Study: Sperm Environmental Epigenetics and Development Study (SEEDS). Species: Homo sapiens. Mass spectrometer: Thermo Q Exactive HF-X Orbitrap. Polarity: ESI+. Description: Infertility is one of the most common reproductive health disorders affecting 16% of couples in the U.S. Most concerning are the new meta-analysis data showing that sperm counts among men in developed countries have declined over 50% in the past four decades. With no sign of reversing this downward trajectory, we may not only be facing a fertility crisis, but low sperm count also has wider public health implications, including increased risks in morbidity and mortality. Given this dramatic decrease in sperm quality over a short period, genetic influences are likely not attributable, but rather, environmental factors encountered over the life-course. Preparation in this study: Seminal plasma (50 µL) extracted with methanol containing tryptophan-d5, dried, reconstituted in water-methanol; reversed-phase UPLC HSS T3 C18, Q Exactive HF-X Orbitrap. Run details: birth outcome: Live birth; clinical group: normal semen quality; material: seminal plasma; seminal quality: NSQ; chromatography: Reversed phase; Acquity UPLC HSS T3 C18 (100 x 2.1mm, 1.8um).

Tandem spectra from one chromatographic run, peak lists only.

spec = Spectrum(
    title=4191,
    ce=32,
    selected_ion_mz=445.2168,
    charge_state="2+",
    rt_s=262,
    peakList=[(72.0808,100),(84.0445,55),(84.0808,43),(102.0553,28),(110.0717,27),(129.1019,98),(187.1077,24),(233.1154,26),(239.1508,23),(240.1336,30),(337.1503,31),(355.1609,77),(361.2092,35),(472.2419,29)]
)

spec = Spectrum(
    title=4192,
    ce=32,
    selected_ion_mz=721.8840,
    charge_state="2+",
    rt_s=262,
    peakList=[(116.0711,4),(129.1024,21),(159.0762,14),(201.1233,22),(205.0819,67),(229.1160,7),(240.1360,3),(433.1918,22),(442.2771,5),(505.7906,100),(506.2913,28),(771.4312,4),(1010.5748,83),(1011.5773,26)]
)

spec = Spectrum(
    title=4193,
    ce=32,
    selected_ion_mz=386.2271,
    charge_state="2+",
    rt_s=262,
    peakList=[(60.0447,7),(70.0652,10),(84.0808,23),(87.0554,8),(115.0502,7),(116.0707,21),(129.1023,50),(197.1034,12),(214.1295,7),(329.2053,9),(357.7169,6),(377.2206,6),(386.2270,100),(442.2774,30)]
)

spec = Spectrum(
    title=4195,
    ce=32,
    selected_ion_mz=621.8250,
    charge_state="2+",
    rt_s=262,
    peakList=[(100.0756,3),(105.0662,3),(110.0717,7),(128.0709,3),(129.1023,12),(145.0971,6),(238.1171,7),(332.1443,5),(494.2683,3),(612.8120,3),(621.8267,100),(658.3518,7),(723.3659,4),(723.6218,4)]
)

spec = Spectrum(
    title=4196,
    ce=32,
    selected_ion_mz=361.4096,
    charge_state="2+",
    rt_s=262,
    peakList=[(70.0652,100),(71.0685,7),(84.0445,9),(84.0807,37),(86.0965,18),(110.0714,46),(112.0865,6),(115.0867,6),(129.1023,45),(197.1037,7),(201.1224,6),(315.1223,6),(351.5381,17),(351.8718,9)]
)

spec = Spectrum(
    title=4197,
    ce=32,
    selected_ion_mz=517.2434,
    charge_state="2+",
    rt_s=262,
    peakList=[(72.0808,15),(84.0809,40),(116.0707,71),(129.1023,100),(159.0763,18),(240.1345,16),(402.7069,35),(445.2563,21),(468.2554,70),(468.7606,27),(507.7751,25),(508.2696,44),(508.7720,21),(1010.5875,29)]
)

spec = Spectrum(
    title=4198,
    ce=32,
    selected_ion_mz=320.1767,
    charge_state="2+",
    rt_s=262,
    peakList=[(70.0651,62),(74.0601,26),(81.0697,30),(84.0810,78),(85.0287,87),(86.0966,27),(99.0802,54),(110.0715,100),(112.1125,47),(129.1026,64),(145.0493,33),(183.1498,53),(266.1600,21),(298.1826,51)]
)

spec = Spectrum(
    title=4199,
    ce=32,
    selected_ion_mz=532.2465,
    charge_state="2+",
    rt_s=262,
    peakList=[(84.0810,40),(110.0716,40),(112.0883,13),(116.0707,19),(129.1024,55),(240.1346,16),(442.2783,26),(466.2194,17),(475.2217,26),(508.7360,30),(514.7387,35),(517.7456,31),(523.2521,17),(523.7468,100)]
)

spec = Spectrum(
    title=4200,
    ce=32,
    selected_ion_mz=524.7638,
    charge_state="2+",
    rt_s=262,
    peakList=[(84.0807,4),(129.1024,5),(326.1483,4),(374.6757,6),(387.6866,3),(412.1605,3),(458.2277,3),(467.2345,4),(467.7274,3),(509.7583,12),(510.2603,6),(515.7593,9),(516.2557,9),(524.7653,100)]
)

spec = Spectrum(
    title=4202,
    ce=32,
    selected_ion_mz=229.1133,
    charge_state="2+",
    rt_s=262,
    peakList=[(70.0653,6),(86.0962,9),(103.0542,3),(110.0714,13),(116.0706,16),(120.0808,100),(121.0840,7),(166.0607,7),(207.1225,3),(213.0980,20),(223.0830,12),(235.1189,16),(292.1415,8),(310.1511,10)]
)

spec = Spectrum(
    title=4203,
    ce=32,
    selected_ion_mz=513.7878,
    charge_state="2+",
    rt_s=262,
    peakList=[(84.0808,7),(100.0759,5),(116.0707,9),(128.0703,4),(129.1022,19),(145.0968,10),(221.0934,4),(238.1200,8),(386.2263,8),(399.7114,4),(442.2740,13),(504.7869,4),(513.7883,100),(771.4399,6)]
)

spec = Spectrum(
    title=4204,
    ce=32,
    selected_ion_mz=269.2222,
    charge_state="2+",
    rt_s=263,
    peakList=[(58.0652,26),(70.0654,13),(84.0809,80),(112.1121,33),(141.1027,100),(183.1497,24),(211.1436,89),(224.1394,20),(251.7028,38),(253.1676,13),(260.2070,14),(260.7099,70),(261.2112,25),(269.2228,87)]
)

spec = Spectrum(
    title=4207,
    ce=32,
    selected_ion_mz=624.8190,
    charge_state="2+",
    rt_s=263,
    peakList=[(129.1022,5),(156.1883,1),(240.1344,1),(354.1179,1),(551.2947,1),(551.7786,1),(560.2971,9),(560.8000,4),(615.8153,3),(616.3084,5),(616.8061,2),(624.8193,100),(872.4789,1),(1226.6282,1)]
)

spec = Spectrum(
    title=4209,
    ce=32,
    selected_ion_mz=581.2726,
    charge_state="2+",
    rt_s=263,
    peakList=[(84.0444,39),(84.0808,24),(102.0549,29),(129.1023,36),(130.0500,61),(141.0658,44),(147.0765,100),(159.0765,54),(187.0717,37),(217.0816,21),(234.1084,82),(576.2963,21),(581.2770,37),(928.4360,23)]
)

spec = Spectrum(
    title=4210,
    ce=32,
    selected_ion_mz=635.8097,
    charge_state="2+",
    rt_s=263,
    peakList=[(556.2880,4),(562.2763,4),(562.7724,4),(571.2891,14),(571.7908,7),(617.7866,3),(618.2860,3),(620.8067,5),(621.3049,3),(626.3045,3),(626.7947,11),(627.2964,11),(627.7936,4),(635.8098,100)]
)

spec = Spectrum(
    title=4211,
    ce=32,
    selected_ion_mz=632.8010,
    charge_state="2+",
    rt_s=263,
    peakList=[(129.1022,5),(529.2610,2),(538.2686,3),(544.2682,4),(544.7727,3),(553.2781,4),(568.2797,5),(608.7913,6),(609.2856,4),(617.7973,9),(618.2968,5),(623.7973,11),(624.2955,8),(632.8024,100)]
)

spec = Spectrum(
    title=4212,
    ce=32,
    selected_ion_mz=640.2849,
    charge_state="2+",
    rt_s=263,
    peakList=[(129.1023,64),(371.2037,26),(558.7731,29),(564.7754,26),(573.7778,41),(574.2728,22),(616.2744,31),(616.7768,45),(617.2698,19),(622.7772,31),(625.2815,41),(625.7817,38),(631.7836,100),(632.2834,53)]
)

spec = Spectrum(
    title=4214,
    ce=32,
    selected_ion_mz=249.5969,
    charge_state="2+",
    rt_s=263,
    peakList=[(72.0808,5),(84.0445,13),(154.0578,15),(162.0745,5),(163.0638,8),(167.5642,10),(171.0786,11),(171.9815,5),(176.5675,18),(184.5831,7),(212.5961,10),(226.5944,100),(227.0947,15),(249.5969,40)]
)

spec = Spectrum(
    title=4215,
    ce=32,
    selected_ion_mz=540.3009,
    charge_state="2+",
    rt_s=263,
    peakList=[(84.0807,18),(129.1023,41),(222.1239,4),(240.1342,7),(434.2605,4),(483.7593,5),(517.2999,13),(517.7996,8),(526.3022,10),(526.8032,4),(531.2968,20),(531.7951,10),(540.3016,100),(840.4567,4)]
)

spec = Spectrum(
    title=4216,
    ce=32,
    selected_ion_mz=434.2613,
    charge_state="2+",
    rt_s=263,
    peakList=[(70.0652,4),(84.0808,11),(86.0969,5),(129.1023,23),(152.1435,14),(159.0760,7),(160.0800,3),(201.1234,9),(202.1260,11),(205.0821,21),(206.0847,16),(391.7169,4),(425.7478,7),(434.2621,100)]
)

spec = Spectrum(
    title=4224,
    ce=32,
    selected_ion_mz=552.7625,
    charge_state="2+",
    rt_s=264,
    peakList=[(84.0445,68),(84.0812,62),(101.0719,27),(102.0557,29),(110.0717,57),(129.1024,88),(130.0495,73),(147.0768,100),(234.1101,67),(325.1984,25),(355.1638,50),(530.2541,51),(537.2253,54),(754.3250,24)]
)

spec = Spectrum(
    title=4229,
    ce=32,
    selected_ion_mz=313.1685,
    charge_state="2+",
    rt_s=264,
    peakList=[(70.0652,8),(74.0601,29),(84.0445,6),(91.0543,5),(110.0715,25),(161.0920,8),(180.0881,61),(181.0906,100),(187.1081,15),(251.1503,9),(281.0516,5),(299.0613,20),(338.1811,10),(524.2817,5)]
)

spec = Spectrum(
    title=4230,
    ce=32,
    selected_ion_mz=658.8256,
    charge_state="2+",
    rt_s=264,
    peakList=[(129.1023,15),(157.0976,15),(185.0921,21),(197.1030,48),(214.1284,31),(235.0928,10),(327.2157,9),(332.1453,31),(434.1886,42),(529.3090,12),(585.2967,10),(649.8181,10),(658.8209,100),(883.4617,26)]
)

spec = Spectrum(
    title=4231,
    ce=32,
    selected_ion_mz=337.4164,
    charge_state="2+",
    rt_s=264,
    peakList=[(60.0445,8),(70.0652,16),(84.0445,11),(84.0809,85),(116.0709,31),(129.1024,100),(197.1037,18),(214.1268,9),(240.1355,7),(331.8553,9),(386.2271,23),(386.7319,10),(442.2783,40),(443.2806,8)]
)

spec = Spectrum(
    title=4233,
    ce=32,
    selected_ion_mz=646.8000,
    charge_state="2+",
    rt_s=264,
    peakList=[(110.0717,4),(129.1024,5),(192.0255,3),(393.1833,6),(567.2747,6),(582.2737,3),(616.7874,4),(622.7857,4),(623.2811,4),(631.7980,21),(632.2969,11),(637.7941,15),(638.2947,10),(646.8004,100)]
)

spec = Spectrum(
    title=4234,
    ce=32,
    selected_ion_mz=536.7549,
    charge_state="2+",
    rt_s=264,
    peakList=[(84.0810,18),(110.0710,18),(129.1028,18),(222.1228,20),(500.7346,33),(501.2399,20),(509.7381,54),(510.2400,30),(518.7447,44),(519.2427,22),(521.2507,100),(521.7463,26),(527.7532,24),(536.7499,31)]
)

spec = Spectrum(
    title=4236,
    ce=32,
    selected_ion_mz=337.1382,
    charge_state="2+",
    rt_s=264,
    peakList=[(60.0445,7),(70.0652,16),(84.0438,11),(84.0808,86),(86.0960,8),(116.0703,30),(129.1024,100),(197.1026,21),(214.1285,12),(240.1326,7),(331.5247,7),(331.8558,8),(386.2280,23),(442.2777,38)]
)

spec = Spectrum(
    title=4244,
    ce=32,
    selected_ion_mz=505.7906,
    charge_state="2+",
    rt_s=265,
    peakList=[(70.0651,3),(84.0808,11),(116.0707,8),(129.1024,32),(197.1049,3),(222.1243,3),(240.1332,3),(386.2267,4),(391.7097,3),(434.2614,3),(442.2781,7),(448.2608,3),(505.7913,100),(771.4456,5)]
)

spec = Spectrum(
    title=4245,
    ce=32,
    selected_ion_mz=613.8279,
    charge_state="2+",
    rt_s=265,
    peakList=[(129.1023,21),(185.0921,2),(214.1246,2),(222.1230,2),(240.1342,2),(332.1422,6),(496.7852,2),(549.3080,2),(604.8203,2),(605.3298,2),(613.8285,100),(658.3574,7),(786.4446,3),(987.5340,2)]
)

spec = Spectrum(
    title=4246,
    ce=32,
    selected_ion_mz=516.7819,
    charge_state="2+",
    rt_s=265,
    peakList=[(84.0805,2),(116.0707,3),(129.1028,4),(402.7066,2),(436.7398,1),(445.2547,1),(468.2544,4),(468.7551,1),(507.7822,1),(508.2711,3),(508.7632,1),(516.7823,100),(1010.5724,2),(1011.5770,1)]
)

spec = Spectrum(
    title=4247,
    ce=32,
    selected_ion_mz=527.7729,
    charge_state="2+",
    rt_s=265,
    peakList=[(110.0716,4),(138.0525,6),(470.2415,3),(479.2468,3),(512.7674,7),(513.2683,4),(517.7707,2),(518.7683,5),(519.2626,5),(519.7645,2),(527.7737,100),(762.3798,3),(1015.5338,2),(1032.5636,4)]
)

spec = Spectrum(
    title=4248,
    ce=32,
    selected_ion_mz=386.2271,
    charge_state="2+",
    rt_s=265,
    peakList=[(60.0447,6),(70.0652,8),(84.0809,19),(87.0554,7),(115.0505,6),(116.0707,19),(129.1023,42),(197.1031,8),(214.1297,5),(285.6902,5),(329.2056,7),(377.2216,7),(386.2269,100),(442.2777,26)]
)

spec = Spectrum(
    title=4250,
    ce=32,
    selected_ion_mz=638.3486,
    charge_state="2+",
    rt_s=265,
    peakList=[(105.0659,15),(129.1024,42),(130.0500,7),(147.0768,9),(181.0614,5),(186.1240,10),(199.0714,5),(216.0978,16),(234.1085,11),(240.1352,4),(419.2238,4),(490.2611,6),(629.3437,5),(638.3492,100)]
)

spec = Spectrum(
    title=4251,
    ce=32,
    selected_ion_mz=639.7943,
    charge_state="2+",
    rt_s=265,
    peakList=[(101.0710,29),(105.0659,37),(106.0501,19),(129.1023,100),(130.0496,16),(147.0763,17),(181.0611,18),(186.1241,19),(193.0820,38),(199.0706,17),(216.0980,44),(234.1085,20),(240.1358,14),(355.1612,43)]
)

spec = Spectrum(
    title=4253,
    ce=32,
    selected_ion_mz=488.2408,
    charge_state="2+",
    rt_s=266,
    peakList=[(72.0809,100),(84.0444,37),(84.0808,25),(101.0710,26),(129.1024,40),(130.0500,66),(147.0765,96),(217.0817,19),(226.1184,22),(234.1087,47),(244.1297,19),(272.1238,18),(576.2977,17),(704.3568,18)]
)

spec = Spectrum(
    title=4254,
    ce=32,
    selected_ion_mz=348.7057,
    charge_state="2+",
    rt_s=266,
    peakList=[(72.0812,6),(84.0810,9),(86.0965,100),(110.0715,47),(129.1023,9),(156.0769,10),(229.1196,5),(266.1655,9),(284.1727,10),(348.7057,23),(437.2111,6),(468.2966,5),(583.3163,25),(584.3237,6)]
)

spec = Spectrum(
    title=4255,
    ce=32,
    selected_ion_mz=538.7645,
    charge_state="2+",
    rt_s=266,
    peakList=[(84.0806,3),(110.0710,6),(129.1024,4),(160.0339,8),(429.2214,6),(523.7586,65),(524.2582,27),(529.2580,5),(529.7568,15),(530.2574,7),(538.7644,100),(635.3224,4),(1024.5231,10),(1025.5345,4)]
)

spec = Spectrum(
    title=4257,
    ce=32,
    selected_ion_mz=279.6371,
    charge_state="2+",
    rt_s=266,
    peakList=[(104.1075,21),(110.0716,50),(116.0709,75),(120.0807,99),(136.0761,76),(149.0231,100),(151.0869,50),(152.5926,51),(166.0870,23),(168.1127,52),(195.1139,28),(221.0184,38),(233.0696,25),(249.1304,35)]
)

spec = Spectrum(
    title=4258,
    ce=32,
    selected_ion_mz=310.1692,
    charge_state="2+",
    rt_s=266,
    peakList=[(60.8016,22),(70.0650,35),(84.0443,42),(84.0812,39),(86.0961,89),(102.0551,39),(129.1028,100),(132.1042,25),(140.0724,26),(147.0778,31),(295.3810,24)]
)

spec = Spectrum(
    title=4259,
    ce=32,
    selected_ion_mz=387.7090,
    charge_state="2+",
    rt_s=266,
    peakList=[(70.0652,11),(84.0445,16),(86.0965,9),(90.0553,7),(102.0551,10),(115.0866,7),(258.6676,8),(313.1629,6),(322.1622,11),(331.1669,26),(331.6694,6),(378.7042,22),(379.2021,11),(387.7092,100)]
)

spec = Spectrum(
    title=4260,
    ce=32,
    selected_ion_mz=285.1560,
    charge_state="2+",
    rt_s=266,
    peakList=[(70.0652,6),(84.0809,92),(116.0702,6),(129.1024,100),(130.1054,5),(153.1017,7),(171.1137,9),(197.1048,5),(267.1404,5),(276.1510,10),(277.1771,30),(287.0060,7),(423.1925,6),(442.2771,22)]
)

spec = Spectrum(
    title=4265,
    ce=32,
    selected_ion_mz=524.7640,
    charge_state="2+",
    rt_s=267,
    peakList=[(84.0809,4),(110.0714,5),(129.1029,5),(326.1462,4),(374.6748,5),(412.1618,3),(458.2279,3),(467.2354,5),(467.7290,3),(509.7598,11),(510.2605,5),(515.7594,10),(516.2565,8),(524.7650,100)]
)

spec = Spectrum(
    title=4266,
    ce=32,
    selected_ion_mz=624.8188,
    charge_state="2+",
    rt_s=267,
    peakList=[(110.0713,38),(126.0548,19),(129.1024,38),(138.0554,14),(144.0659,11),(186.0784,18),(201.1220,17),(216.1000,12),(517.2819,17),(517.7869,30),(624.8180,100),(679.3615,22),(679.8676,23),(781.3783,12)]
)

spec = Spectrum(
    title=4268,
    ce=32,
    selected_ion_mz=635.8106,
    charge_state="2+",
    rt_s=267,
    peakList=[(110.0714,52),(129.1026,63),(138.0547,15),(388.1007,14),(442.2802,17),(480.2526,17),(513.7268,15),(518.2475,16),(523.7424,18),(524.2390,15),(533.2477,100),(533.7516,42),(534.2529,18),(635.8037,52)]
)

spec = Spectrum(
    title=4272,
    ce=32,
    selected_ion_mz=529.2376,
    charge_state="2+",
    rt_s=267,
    peakList=[(222.6546,5),(287.1782,4),(408.7039,12),(409.2028,5),(414.7042,5),(423.7072,16),(424.2073,5),(465.2441,31),(465.7447,11),(471.2430,11),(471.7418,6),(480.2495,100),(480.7503,45),(529.2381,12)]
)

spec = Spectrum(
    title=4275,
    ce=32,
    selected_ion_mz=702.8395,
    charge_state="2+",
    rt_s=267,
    peakList=[(129.1024,8),(141.0659,4),(159.0764,5),(240.1334,4),(477.2430,5),(552.2949,13),(552.7954,6),(576.3116,9),(609.8079,10),(610.3055,4),(691.3384,8),(702.8416,100),(819.4290,6),(947.4954,5)]
)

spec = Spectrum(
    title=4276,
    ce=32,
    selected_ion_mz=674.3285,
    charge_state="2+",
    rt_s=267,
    peakList=[(101.0710,6),(129.1021,15),(355.1634,11),(477.2434,7),(552.2934,15),(552.7962,8),(576.3111,11),(609.8112,6),(665.3226,30),(665.8250,19),(674.3290,100),(691.3378,12),(819.4324,8),(947.5016,5)]
)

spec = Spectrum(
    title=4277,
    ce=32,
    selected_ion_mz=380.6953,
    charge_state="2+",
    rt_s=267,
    peakList=[(70.0289,34),(72.0809,100),(84.0809,25),(110.0715,19),(129.1024,85),(145.0607,19),(156.0770,29),(173.0556,18),(187.1074,15),(226.1190,35),(239.1502,22),(240.1335,25),(361.2086,15),(472.2428,20)]
)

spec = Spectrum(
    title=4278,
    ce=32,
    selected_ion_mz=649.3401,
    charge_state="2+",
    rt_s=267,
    peakList=[(105.0663,9),(110.0716,9),(126.0548,13),(129.1023,13),(138.0548,10),(144.0663,7),(186.0763,8),(201.1236,7),(204.0878,9),(216.0981,7),(274.0939,4),(649.3397,100),(825.4474,6),(1082.5890,4)]
)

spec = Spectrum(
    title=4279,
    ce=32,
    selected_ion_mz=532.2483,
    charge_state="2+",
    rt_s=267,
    peakList=[(84.0808,38),(86.0963,15),(110.0716,30),(116.0706,15),(129.1024,54),(240.1336,15),(442.2771,26),(508.7414,28),(514.7411,32),(515.2398,15),(517.7451,25),(523.2476,16),(523.7457,100),(524.2462,48)]
)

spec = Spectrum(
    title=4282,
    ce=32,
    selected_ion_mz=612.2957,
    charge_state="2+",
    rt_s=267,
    peakList=[(86.0965,24),(110.0714,53),(129.1024,94),(156.0765,39),(240.1335,19),(420.2401,22),(505.7916,100),(506.2921,42),(526.9333,46),(527.2686,28),(741.3715,21),(789.8927,45),(790.3964,36),(867.4666,20)]
)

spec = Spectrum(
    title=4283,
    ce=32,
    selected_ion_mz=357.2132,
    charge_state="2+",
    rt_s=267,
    peakList=[(70.0653,62),(84.0806,21),(86.0963,38),(110.0710,23),(129.0673,32),(129.1022,57),(132.1020,42),(157.0609,59),(219.1340,32),(261.0533,15),(270.1436,18),(288.1555,51),(357.2116,100),(442.2740,15)]
)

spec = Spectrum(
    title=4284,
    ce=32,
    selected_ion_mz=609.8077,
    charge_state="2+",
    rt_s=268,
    peakList=[(101.0712,8),(110.0715,8),(129.1024,16),(240.1358,4),(355.1657,4),(465.2416,4),(465.7433,4),(477.2435,6),(552.2948,8),(576.3123,9),(601.2985,8),(609.8077,100),(691.3350,12),(819.4395,7)]
)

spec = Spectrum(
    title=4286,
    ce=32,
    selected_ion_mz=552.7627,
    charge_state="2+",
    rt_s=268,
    peakList=[(84.0445,41),(84.0806,19),(101.0709,23),(129.1023,35),(130.0502,67),(147.0766,100),(217.0821,27),(234.1088,67),(337.1500,22),(355.1610,53),(383.1556,22),(552.7650,21),(704.3596,19),(853.4060,22)]
)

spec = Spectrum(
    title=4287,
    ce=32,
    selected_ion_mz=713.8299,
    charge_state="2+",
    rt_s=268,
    peakList=[(110.0717,16),(129.1029,10),(249.0621,8),(563.2814,17),(563.7863,5),(576.2857,5),(620.7986,4),(670.3098,4),(670.8339,4),(673.3508,5),(704.8100,6),(707.0062,4),(707.3260,5),(713.8324,100)]
)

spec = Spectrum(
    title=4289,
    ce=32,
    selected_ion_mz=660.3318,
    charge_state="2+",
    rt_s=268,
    peakList=[(110.0714,100),(111.0750,11),(129.1022,12),(147.0763,8),(225.0987,8),(254.1235,10),(610.9836,9),(643.2797,26),(644.2819,19),(645.2896,8),(653.6656,15),(653.9943,28),(654.3260,10),(660.3351,52)]
)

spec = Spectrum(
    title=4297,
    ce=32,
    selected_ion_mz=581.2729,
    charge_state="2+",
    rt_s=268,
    peakList=[(84.0445,34),(102.0552,25),(129.1024,33),(130.0501,59),(141.0659,38),(147.0766,100),(159.0764,49),(187.0720,37),(217.0819,22),(234.1085,81),(488.2429,21),(581.2713,35),(704.3572,22),(928.4410,24)]
)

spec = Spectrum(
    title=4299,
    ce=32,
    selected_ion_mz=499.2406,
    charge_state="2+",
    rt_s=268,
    peakList=[(70.0653,94),(72.0806,60),(84.0447,69),(84.0809,66),(86.0962,75),(110.0711,100),(129.1027,67),(130.0494,28),(173.1281,28),(187.1439,26),(201.1255,28),(294.9961,30),(560.9119,62),(561.2528,44)]
)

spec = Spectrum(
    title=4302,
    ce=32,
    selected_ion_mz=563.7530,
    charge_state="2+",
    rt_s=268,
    peakList=[(84.0446,25),(84.0810,13),(86.0969,16),(102.0549,11),(110.0722,31),(129.1026,26),(130.0505,15),(147.0772,18),(231.0452,10),(355.1565,13),(441.7145,13),(554.7513,44),(555.2481,25),(563.7551,100)]
)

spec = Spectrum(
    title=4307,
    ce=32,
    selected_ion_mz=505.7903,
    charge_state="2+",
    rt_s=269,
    peakList=[(70.0651,3),(84.0808,13),(116.0706,7),(129.1024,30),(222.1227,3),(240.1349,4),(386.2297,3),(391.7154,3),(434.2622,4),(442.2784,7),(457.2610,3),(496.7806,4),(505.7916,100),(771.4530,4)]
)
